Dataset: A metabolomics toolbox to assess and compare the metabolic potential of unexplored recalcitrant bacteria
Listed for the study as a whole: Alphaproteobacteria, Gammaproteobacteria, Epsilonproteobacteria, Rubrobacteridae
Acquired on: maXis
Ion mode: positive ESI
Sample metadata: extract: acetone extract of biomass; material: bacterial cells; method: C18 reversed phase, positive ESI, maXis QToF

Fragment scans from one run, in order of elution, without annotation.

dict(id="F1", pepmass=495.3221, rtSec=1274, masses=[495.3211, 226.9509, 311.2947], heights=[100, 1, 1])

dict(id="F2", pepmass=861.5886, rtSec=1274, masses=[861.5885, 551.3028], heights=[100, 1])

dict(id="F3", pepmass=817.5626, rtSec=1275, masses=[817.5624, 507.2771, 579.2966, 226.9509, 815.5504], heights=[100, 1, 1, 1, 1])

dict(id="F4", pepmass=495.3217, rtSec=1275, masses=[495.3208, 311.2943, 226.9515], heights=[100, 2, 1])

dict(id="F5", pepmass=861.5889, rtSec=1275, masses=[861.5891, 551.3031], heights=[100, 1])

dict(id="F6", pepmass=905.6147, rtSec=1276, masses=[905.6149, 595.3265, 226.9515, 90.9764, 362.9257, 430.9118, 667.3494, 709.3950], heights=[100, 1, 1, 1, 1, 1, 1, 1])

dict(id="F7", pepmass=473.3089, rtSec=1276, masses=[473.3076, 311.2947, 442.2884], heights=[100, 2, 1])

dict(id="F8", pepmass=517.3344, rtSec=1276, masses=[517.3344, 311.2949, 486.3180], heights=[100, 2, 1])

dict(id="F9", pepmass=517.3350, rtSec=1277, masses=[517.3342, 311.2948, 312.2984], heights=[100, 2, 1])

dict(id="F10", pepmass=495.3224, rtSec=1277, masses=[495.3211, 226.9515, 311.2945, 464.3016], heights=[100, 1, 1, 1])

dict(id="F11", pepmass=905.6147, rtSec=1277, masses=[905.6150, 595.3288, 90.9768, 430.9136, 903.5967, 596.3316, 362.9270, 226.9511], heights=[100, 2, 1, 1, 1, 1, 1, 1])

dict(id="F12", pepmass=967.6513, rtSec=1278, masses=[967.6512, 965.6171, 683.3799, 90.9760, 226.9516], heights=[100, 13, 2, 1, 1])

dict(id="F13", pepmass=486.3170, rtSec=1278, masses=[486.3154, 311.2944, 312.2986], heights=[100, 2, 1])

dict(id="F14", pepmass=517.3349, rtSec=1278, masses=[517.3337, 311.2943, 486.3154, 312.2985], heights=[100, 3, 1, 1])

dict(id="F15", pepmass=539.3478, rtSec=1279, masses=[539.3474, 311.2948, 312.2982, 508.3280], heights=[100, 2, 1, 1])

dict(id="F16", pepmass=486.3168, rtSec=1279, masses=[486.3156, 311.2943], heights=[100, 1])

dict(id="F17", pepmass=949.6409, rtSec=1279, masses=[949.6409, 639.3529, 640.3599, 947.6268], heights=[100, 1, 1, 1])

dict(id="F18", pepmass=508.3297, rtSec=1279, masses=[508.3285, 311.2941, 312.2982], heights=[100, 2, 1])

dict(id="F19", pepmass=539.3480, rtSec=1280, masses=[539.3468, 311.2947, 508.3287, 312.2986], heights=[100, 3, 2, 1])

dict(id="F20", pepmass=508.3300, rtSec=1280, masses=[508.3290, 311.2950, 467.3502, 337.3106], heights=[100, 1, 1, 1])

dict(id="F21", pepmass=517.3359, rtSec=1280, masses=[517.3341, 311.2947, 486.3162, 312.2980], heights=[100, 2, 1, 1])

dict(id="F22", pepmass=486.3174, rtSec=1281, masses=[486.3159], heights=[100])

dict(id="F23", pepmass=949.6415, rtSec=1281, masses=[949.6423, 639.3563, 947.6139, 711.3778, 640.3566], heights=[100, 1, 1, 1, 1])

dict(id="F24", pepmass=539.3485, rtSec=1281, masses=[539.3481, 311.2950, 508.3301, 90.9769, 312.2990, 508.8343], heights=[100, 3, 2, 1, 1, 1])

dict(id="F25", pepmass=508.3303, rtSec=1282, masses=[508.3295, 467.3490, 337.3111, 311.2943], heights=[100, 1, 1, 1])

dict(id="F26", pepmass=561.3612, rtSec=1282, masses=[561.3605, 530.3427, 311.2946, 530.8451, 312.2972], heights=[100, 3, 2, 1, 1])

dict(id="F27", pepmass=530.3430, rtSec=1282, masses=[530.3425, 311.2953, 337.3104], heights=[100, 2, 1])

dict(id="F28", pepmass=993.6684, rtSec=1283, masses=[993.6688, 683.3792, 991.6415, 755.4026, 90.9769, 684.3859], heights=[100, 2, 1, 1, 1, 1])

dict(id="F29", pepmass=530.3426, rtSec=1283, masses=[530.3419, 337.3099, 311.2934, 338.3136], heights=[100, 2, 1, 1])

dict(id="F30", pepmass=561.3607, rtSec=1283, masses=[561.3603, 530.3418, 311.2950, 530.8447, 312.2973], heights=[100, 4, 2, 1, 1])

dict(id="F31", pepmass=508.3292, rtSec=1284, masses=[508.3290, 467.3492, 337.3106], heights=[100, 2, 1])

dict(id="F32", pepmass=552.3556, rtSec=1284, masses=[552.3547, 311.2945, 549.8504, 517.3347, 337.3103, 517.8350, 550.3516], heights=[100, 2, 2, 1, 1, 1, 1])

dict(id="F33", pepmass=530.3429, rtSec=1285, masses=[530.3425, 337.3110, 527.8413], heights=[100, 1, 1])

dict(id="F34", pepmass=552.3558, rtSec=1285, masses=[552.3554, 549.8516, 337.3106, 550.3541, 311.2948, 338.3139, 550.8545, 312.2983], heights=[100, 2, 2, 1, 1, 1, 1, 1])

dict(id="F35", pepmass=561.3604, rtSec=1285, masses=[561.3607, 530.3423, 311.2950, 530.8436, 312.2991], heights=[100, 4, 3, 2, 1])

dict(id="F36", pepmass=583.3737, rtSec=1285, masses=[583.3740, 552.3551, 311.2953, 552.8575, 312.2999, 226.9509, 242.9245, 553.3586, 549.3493, 89.0597], heights=[100, 7, 3, 2, 1, 1, 1, 1, 1, 1])

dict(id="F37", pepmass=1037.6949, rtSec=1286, masses=[1037.6959, 1035.6890, 727.4098, 90.9770, 226.9531], heights=[100, 3, 3, 2, 2])

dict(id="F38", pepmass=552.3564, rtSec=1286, masses=[552.3558, 549.8532, 337.3118, 550.3541, 311.2943, 338.3147], heights=[100, 3, 2, 1, 1, 1])

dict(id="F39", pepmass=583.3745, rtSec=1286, masses=[583.3740, 552.3557, 552.8566, 311.2945, 312.2981, 549.3503, 553.3572], heights=[100, 7, 3, 2, 1, 1, 1])

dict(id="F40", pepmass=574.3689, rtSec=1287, masses=[574.3682, 571.8653, 572.3677, 539.3477, 311.2932, 539.8480, 337.3119], heights=[100, 10, 5, 2, 1, 1, 1])

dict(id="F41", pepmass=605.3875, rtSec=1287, masses=[605.3868, 574.3686, 574.8698, 158.9642, 90.9761, 571.3627, 311.2939, 265.9627, 226.9529], heights=[100, 9, 4, 3, 2, 2, 2, 2, 2])

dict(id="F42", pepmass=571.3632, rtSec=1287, masses=[571.3636, 337.3103, 569.3517, 311.2951, 569.4010, 539.3461, 569.8549, 338.3152, 539.8504, 89.0595], heights=[100, 10, 7, 7, 7, 6, 5, 3, 3, 3])

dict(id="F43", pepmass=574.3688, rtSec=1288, masses=[574.3675, 571.8643, 572.3646, 337.3111, 311.2956, 539.3459, 572.8654, 89.0598], heights=[100, 4, 2, 1, 1, 1, 1, 1])

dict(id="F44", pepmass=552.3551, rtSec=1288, masses=[552.3552, 549.8514, 337.3107, 550.3527, 550.8541], heights=[100, 3, 2, 1, 1])

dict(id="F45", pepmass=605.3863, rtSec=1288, masses=[605.3867, 574.3688, 574.8708, 311.2950, 90.9762, 226.9519, 158.9645, 265.9621, 575.3687], heights=[100, 9, 4, 3, 2, 1, 1, 1, 1])

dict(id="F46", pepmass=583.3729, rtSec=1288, masses=[583.3735, 552.3551, 552.8579, 311.2942, 226.9521, 242.9253, 312.2984, 553.3602], heights=[100, 7, 3, 3, 2, 1, 1, 1])

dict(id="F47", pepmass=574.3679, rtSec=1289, masses=[574.3677, 337.3093, 571.8638, 572.3659], heights=[100, 2, 1, 1])

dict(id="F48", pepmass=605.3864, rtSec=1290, masses=[605.3868, 574.3681, 574.8716, 311.2948, 265.9623, 226.9519, 129.9876, 575.3697, 90.9767], heights=[100, 10, 4, 2, 2, 2, 1, 1, 1])

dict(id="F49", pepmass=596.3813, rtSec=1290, masses=[596.3808, 561.3588, 337.3100, 593.8810, 311.2948], heights=[100, 2, 2, 2, 1])

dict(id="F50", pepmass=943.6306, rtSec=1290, masses=[943.6325, 226.9513, 808.5805, 90.9769, 941.6493], heights=[100, 6, 6, 5, 5])

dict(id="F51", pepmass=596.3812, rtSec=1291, masses=[596.3818, 337.3100, 561.3617, 256.9645, 226.9516], heights=[100, 2, 1, 1, 1])

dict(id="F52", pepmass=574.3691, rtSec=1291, masses=[574.3682, 337.3116], heights=[100, 2])

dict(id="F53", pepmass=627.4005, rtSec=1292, masses=[627.4005, 596.3822, 596.8837, 597.3851, 311.2952, 226.9513], heights=[100, 13, 7, 2, 2, 1])

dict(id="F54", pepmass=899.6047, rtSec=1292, masses=[899.6055, 897.6237, 226.9513, 833.5612], heights=[100, 6, 4, 3])

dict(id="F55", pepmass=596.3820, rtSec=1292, masses=[596.3810, 337.3121, 226.9513, 594.3815], heights=[100, 1, 1, 1])

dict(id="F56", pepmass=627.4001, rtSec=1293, masses=[627.3997, 596.3810, 596.8815, 625.3943, 311.2948], heights=[100, 12, 7, 2, 1])

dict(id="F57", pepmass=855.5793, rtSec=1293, masses=[855.5780, 90.9771, 226.9509, 853.5823, 441.2952, 158.9639, 649.4391], heights=[100, 5, 4, 3, 3, 3, 3])

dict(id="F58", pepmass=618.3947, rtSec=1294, masses=[618.3946, 616.4004, 582.3719, 582.8737, 337.3097], heights=[100, 2, 2, 2, 2])

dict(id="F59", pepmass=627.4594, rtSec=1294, masses=[627.4584, 596.3807, 596.8820, 197.0783], heights=[100, 27, 13, 9])

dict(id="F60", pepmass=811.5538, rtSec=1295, masses=[811.5518, 184.0730, 226.9521, 86.0963, 809.5825, 90.9766], heights=[100, 15, 7, 6, 6, 4])
